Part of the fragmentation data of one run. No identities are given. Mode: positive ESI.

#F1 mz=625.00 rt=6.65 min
strong (>30%): 280.206
medium (5-30%): 84.960 201.047 265.182 279.094 281.209 312.196
weak (<5%): 194.097 265.107 313.197 461.143

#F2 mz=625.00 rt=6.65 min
strong (>30%): 280.206
medium (5-30%): 84.960 201.046 265.182 279.095 281.210 312.196 313.198
weak (<5%): 194.097 207.066 265.108 303.167 461.142

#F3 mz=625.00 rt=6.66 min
strong (>30%): 280.206 312.196
medium (5-30%): 84.960 201.047 265.182 279.093 281.209 303.168 313.199
weak (<5%): 149.024 194.096 207.066 265.107 461.142

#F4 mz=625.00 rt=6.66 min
strong (>30%): 280.206 312.196
medium (5-30%): 84.960 201.046 265.108 265.183 279.093 281.209 303.167 313.199 461.142
weak (<5%): 91.055 149.025 157.101 163.057 177.073 194.096 207.066 335.217 349.197 447.293

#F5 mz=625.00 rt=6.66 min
strong (>30%): 280.206 303.168 312.196
medium (5-30%): 84.960 91.055 149.024 157.101 162.050 163.059 177.074 201.046 207.065 265.108 265.183 279.095 281.210 313.200 335.220 447.292 461.144
weak (<5%): 97.969 98.963 105.070 115.055 128.062 172.124 194.096 208.112 245.098 266.188 272.237 301.076 304.170 329.139 349.196 351.212

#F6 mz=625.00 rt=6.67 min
strong (>30%): 84.960 279.094 280.206 303.168 312.196
medium (5-30%): 91.053 97.970 98.962 100.075 115.054 119.086 137.060 148.035 149.025 157.102 161.043 162.048 163.058 172.124 176.065 177.074 201.047 207.067 240.233 245.102 265.108 268.207 272.238 281.209 301.076 304.173 313.198 335.221 349.199 447.293 461.143

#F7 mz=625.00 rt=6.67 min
strong (>30%): 84.960 201.047 279.094 280.206 303.168 312.196
medium (5-30%): 91.054 97.970 98.963 100.076 105.071 115.054 128.062 147.027 148.035 149.024 157.100 161.045 162.051 163.058 172.124 177.074 207.066 240.233 245.103 254.191 265.108 272.239 281.211 301.077 304.166 313.199 335.220 349.200 447.292 557.222

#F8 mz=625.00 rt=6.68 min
strong (>30%): 84.960 201.047 279.093 280.206 303.168 447.293
medium (5-30%): 91.054 97.968 98.961 105.070 115.055 128.062 157.101 161.044 162.049 163.058 177.072 207.065 208.112 240.232 254.192 265.108 266.192 268.209 272.236 301.074 304.171 305.172 312.196 335.220 347.182 349.199 351.214 382.200 448.296 557.223

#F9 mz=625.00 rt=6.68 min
strong (>30%): 84.960 201.046 279.094 303.168 447.292 557.222
medium (5-30%): 91.055 97.968 98.963 105.071 115.056 119.086 149.024 157.099 162.049 163.057 172.124 177.073 207.064 208.112 240.233 265.111 272.237 280.207 282.221 301.075 304.171 305.173 312.197 335.219 337.235 347.184 349.198 351.214 382.197 448.295

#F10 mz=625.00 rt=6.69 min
strong (>30%): 84.960 201.047 279.094 303.167 447.292 557.222
medium (5-30%): 91.055 97.969 98.963 100.076 115.054 149.023 157.101 161.042 162.048 163.057 177.074 206.193 208.112 229.141 239.163 240.233 254.195 263.165 265.107 272.238 280.100 280.206 282.224 301.077 333.203 335.220 347.184 349.199 382.200 448.297

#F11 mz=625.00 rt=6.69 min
strong (>30%): 84.960 201.047 279.094 303.167 447.293
medium (5-30%): 91.054 97.969 98.962 100.076 105.071 114.093 119.086 147.027 157.100 162.051 163.057 177.071 207.067 208.111 239.162 240.233 245.099 249.146 268.209 272.239 280.207 282.222 284.237 301.073 333.205 335.220 347.185 349.198 382.196 448.295 557.220

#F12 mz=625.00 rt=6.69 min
strong (>30%): 84.960 201.047 279.094 447.293
medium (5-30%): 91.054 97.970 98.962 100.076 105.070 115.055 119.087 124.087 128.061 141.071 147.027 157.102 163.060 177.072 207.067 239.163 249.146 263.163 266.191 272.239 280.205 282.223 301.075 303.164 333.206 335.220 349.198 351.216 382.200 407.113 448.298 557.222

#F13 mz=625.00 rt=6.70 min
strong (>30%): 84.960 201.047 279.094 407.112 447.293
medium (5-30%): 91.055 97.969 98.962 100.076 105.069 114.092 115.055 140.068 149.024 157.101 163.059 177.075 207.068 239.162 249.146 263.164 266.190 272.237 280.099 280.205 282.222 301.074 303.164 333.203 335.219 347.179 349.197 351.216 353.173 448.298 557.220

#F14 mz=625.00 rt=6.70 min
strong (>30%): 84.960 201.046 279.094 353.173 407.112 447.293
medium (5-30%): 91.055 97.967 98.961 100.076 115.056 119.086 149.024 157.101 207.067 239.163 242.955 249.147 265.108 272.238 280.207 281.049 282.224 301.076 305.173 319.018 325.034 333.205 335.220 347.183 349.199 351.213 401.096 408.115 423.087 448.298

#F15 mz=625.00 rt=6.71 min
strong (>30%): 84.960 353.174 407.112 447.294
medium (5-30%): 55.055 58.065 67.055 69.994 77.039 79.054 81.070 91.055 93.070 95.086 96.961 97.970 98.962 100.076 201.048 207.066 220.974 242.956 279.094 280.099 281.053 301.079 319.016 325.035 335.223 351.212 354.176 401.095 408.117 423.090 448.298
weak (<5%): 272.237

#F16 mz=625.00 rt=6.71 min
strong (>30%): 353.172 407.111 447.292
medium (5-30%): 84.960 91.055 198.965 201.047 220.973 242.954 279.094 281.051 319.015 325.033 335.219 354.177 401.095 408.114 423.085 448.296
weak (<5%): 97.969 100.076 149.024 207.064 236.938 265.107 272.238 280.098 333.203 349.201 351.215 409.113

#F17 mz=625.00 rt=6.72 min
strong (>30%): 353.172 407.111 447.292
medium (5-30%): 84.960 198.965 201.047 220.973 236.938 242.955 279.094 281.050 319.017 325.034 354.176 401.094 408.115 423.084 448.297
weak (<5%): 91.055 97.969 158.154 207.065 272.240 335.218 409.111

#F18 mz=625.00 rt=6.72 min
strong (>30%): 353.172 407.111 447.292
medium (5-30%): 84.960 198.965 201.047 220.973 242.954 279.093 281.051 319.016 325.033 354.177 401.094 408.114 409.111 423.085 448.296
weak (<5%): 91.054 95.086 100.076 158.154 207.067 236.939 265.110 402.100

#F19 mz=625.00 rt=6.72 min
strong (>30%): 353.172 407.111 447.292
medium (5-30%): 84.960 198.966 201.047 220.973 242.955 279.094 281.050 319.016 325.033 354.178 401.094 408.114 423.086 448.297
weak (<5%): 91.054 100.076 158.154 207.066 236.938 265.107 335.218 402.098 409.111

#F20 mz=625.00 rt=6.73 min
strong (>30%): 353.172 407.111 447.292
medium (5-30%): 84.960 201.046 220.972 242.955 279.094 319.017 325.033 354.177 401.094 408.114 409.112 423.085 448.295
weak (<5%): 91.054 95.087 100.077 158.155 198.966 207.066 236.939 265.110 281.051 335.219 349.198

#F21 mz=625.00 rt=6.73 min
strong (>30%): 353.172 407.111 447.293
medium (5-30%): 84.960 91.054 198.966 201.046 220.972 242.955 279.094 319.017 325.033 335.218 354.176 401.094 408.115 423.084 448.299
weak (<5%): 95.085 97.969 100.076 149.024 158.154 207.064 236.938 250.178 281.050 301.078 349.200 409.112

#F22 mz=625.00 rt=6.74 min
strong (>30%): 353.172 407.111 447.293
medium (5-30%): 84.960 91.054 158.155 201.046 207.066 220.972 236.939 242.954 250.176 279.094 287.173 319.015 325.033 331.236 335.219 349.199 401.095 408.113 423.085 448.294
weak (<5%): 95.086 97.970 100.077 107.087 119.086 149.025 265.108 268.206 272.237 333.205 354.177 369.168 409.113

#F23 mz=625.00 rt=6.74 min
strong (>30%): 84.960 287.174 353.172 407.111 447.292
medium (5-30%): 81.071 91.054 95.086 97.969 98.962 100.076 105.070 158.154 201.047 207.067 220.975 242.955 250.179 265.105 266.193 268.205 272.239 279.093 301.078 319.016 325.033 331.235 333.203 335.219 349.198 351.214 369.168 401.093 408.116 423.085 448.297

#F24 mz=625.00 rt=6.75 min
strong (>30%): 84.960 201.047 279.093 287.174 407.111 447.292
medium (5-30%): 91.055 95.086 97.969 100.076 105.071 109.102 119.084 128.067 149.024 207.066 210.149 242.956 250.179 266.192 268.207 272.238 284.237 288.178 301.077 325.033 331.236 333.204 335.221 347.184 349.198 351.214 353.172 401.094 408.115 448.295

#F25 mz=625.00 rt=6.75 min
strong (>30%): 84.960 287.173 447.292
medium (5-30%): 91.054 95.086 97.969 98.961 100.076 201.046 210.148 250.178 266.190 268.206 272.239 279.094 288.176 301.077 331.237 333.205 335.219 349.198 353.176 407.110 448.296
weak (<5%): 81.071 93.070 105.071 109.101 119.085 124.087 149.024 265.106 305.173 325.034 347.182 401.096

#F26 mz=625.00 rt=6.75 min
strong (>30%): 287.174 447.293
medium (5-30%): 84.960 91.055 201.047 250.177 279.094 288.177 331.236 335.219 407.111 448.297
weak (<5%): 95.086 97.968 98.962 100.076 101.036 105.071 207.065 210.150 263.164 265.110 272.238 289.189 301.075 333.205 339.160 347.183 349.201 351.215

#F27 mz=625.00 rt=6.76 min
strong (>30%): 287.173 447.292
medium (5-30%): 84.960 91.055 201.047 250.178 265.107 279.092 288.176 331.235 335.219 448.296 511.157
weak (<5%): 95.085 97.968 98.961 100.077 149.024 207.066 266.192 272.237 289.185 301.077 333.206 339.155 349.199 407.112

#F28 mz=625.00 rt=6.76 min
strong (>30%): 287.173 447.292
medium (5-30%): 84.960 149.025 201.047 207.066 265.107 279.094 288.176 335.220 448.296 511.156
weak (<5%): 91.054 95.087 97.969 100.076 101.034 250.176 265.187 266.190 272.237 289.185 301.076 331.237 333.203 339.157 349.199 353.174 353.229 512.159

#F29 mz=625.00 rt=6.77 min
strong (>30%): 287.173 447.292 511.157
medium (5-30%): 84.960 91.054 149.023 201.047 207.066 265.107 279.094 288.177 301.075 335.219 353.174 448.298 512.162
weak (<5%): 97.968 98.963 100.077 101.034 105.071 197.097 225.090 250.178 263.163 266.114 266.190 272.237 285.185 289.186 313.185 331.236 333.203 349.197 351.212 353.228

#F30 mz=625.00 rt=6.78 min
strong (>30%): 265.107 511.157
medium (5-30%): 84.960 149.023 207.065 279.094 287.173 447.293 512.160
weak (<5%): 201.047 266.111 353.173 513.163

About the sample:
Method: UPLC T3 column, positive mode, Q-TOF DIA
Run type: pooled QC
Data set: CoverCrop RootExudates LCMS/MS DIA
MassIVE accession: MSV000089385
